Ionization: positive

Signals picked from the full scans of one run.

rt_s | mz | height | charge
981 | 385.280 | 5.8e1 | -
981 | 743.604 | 5.3e1 | -
981 | 760.566 | 4.5e1 | -
981 | 935.732 | 3.8e1 | -
981 | 603.516 | 1.6e2 | -
981 | 608.599 | 1.5e2 | -
981 | 501.399 | 1.4e2 | -
981 | 471.360 | 1.1e2 | -
981 | 630.577 | 1.1e2 | -
981 | 353.285 | 8.7e1 | -
981 | 660.628 | 8.3e1 | -
981 | 407.329 | 7.4e1 | -
981 | 484.484 | 6.0e1 | -
982 | 642.546 | 1.5e2 | -
982 | 396.328 | 1.5e2 | -
982 | 540.531 | 1.4e2 | -
982 | 490.409 | 1.1e2 | -
982 | 448.376 | 8.8e1 | -
982 | 349.284 | 6.3e1 | -
982 | 498.397 | 1.4e2 | -
982 | 569.465 | 1.3e2 | -
982 | 452.396 | 1.2e2 | -
982 | 439.385 | 1.2e2 | -
982 | 643.522 | 1.2e2 | -
982 | 652.656 | 7.6e1 | -
982 | 470.455 | 7.1e1 | -
982 | 381.311 | 5.4e1 | -
982 | 934.703 | 5.2e1 | -
982 | 343.291 | 3.3e1 | -
983 | 560.495 | 1.6e2 | -
983 | 589.506 | 1.6e2 | -
983 | 487.371 | 1.5e2 | -
983 | 658.502 | 1.4e2 | -
983 | 598.508 | 1.4e2 | -
983 | 618.577 | 1.4e2 | -
983 | 920.675 | 1.2e2 | -
983 | 643.542 | 1.1e2 | -
983 | 516.437 | 7.9e1 | -
983 | 336.294 | 6.8e1 | -
983 | 695.566 | 6.3e1 | -
983 | 537.485 | 1.6e2 | -
983 | 476.394 | 1.0e2 | -
983 | 446.339 | 9.0e1 | -
983 | 925.636 | 8.4e1 | -
983 | 419.331 | 8.3e1 | -
983 | 701.571 | 7.9e1 | -
983 | 460.368 | 7.6e1 | -
983 | 486.386 | 7.3e1 | -
983 | 674.640 | 7.2e1 | -
983 | 394.332 | 7.0e1 | -
983 | 740.624 | 6.8e1 | -
983 | 368.304 | 6.3e1 | -
983 | 413.275 | 6.2e1 | -
983 | 527.531 | 4.2e1 | -
984 | 599.497 | 1.5e2 | -
984 | 527.421 | 1.5e2 | -
984 | 555.442 | 1.3e2 | -
984 | 616.563 | 1.2e2 | -
984 | 685.547 | 1.0e2 | -
984 | 540.425 | 7.6e1 | -
984 | 354.282 | 7.3e1 | -
984 | 474.378 | 7.2e1 | -
984 | 417.314 | 6.2e1 | -
984 | 725.606 | 6.1e1 | -
984 | 716.545 | 5.1e1 | -
984 | 756.594 | 4.5e1 | -
984 | 498.389 | 1.6e2 | -
984 | 617.509 | 1.6e2 | -
984 | 597.497 | 1.3e2 | -
984 | 596.594 | 1.0e2 | -
984 | 539.423 | 7.8e1 | -
984 | 146.980 | 7.3e1 | -
984 | 714.575 | 7.3e1 | -
984 | 555.561 | 6.7e1 | -
984 | 341.280 | 5.7e1 | -
984 | 556.568 | 5.3e1 | -
985 | 588.525 | 1.4e2 | -
985 | 616.465 | 1.2e2 | -
985 | 746.552 | 9.9e1 | 1
985 | 654.562 | 9.5e1 | -
985 | 669.551 | 8.3e1 | -
985 | 921.701 | 7.7e1 | -
985 | 569.568 | 6.6e1 | -
985 | 103.956 | 5.1e1 | -
985 | 424.360 | 1.6e2 | -
985 | 489.401 | 1.6e2 | -
985 | 557.457 | 1.6e2 | -
985 | 586.488 | 1.5e2 | -
985 | 628.536 | 1.4e2 | -
985 | 636.619 | 1.3e2 | -
985 | 575.507 | 1.2e2 | -
985 | 421.344 | 1.2e2 | -
985 | 357.258 | 1.2e2 | -
985 | 619.546 | 1.2e2 | -
985 | 497.348 | 1.1e2 | -
985 | 881.620 | 1.1e2 | -
985 | 448.367 | 9.5e1 | -
985 | 102.085 | 8.0e1 | -
985 | 434.360 | 7.1e1 | -
985 | 413.367 | 6.9e1 | -
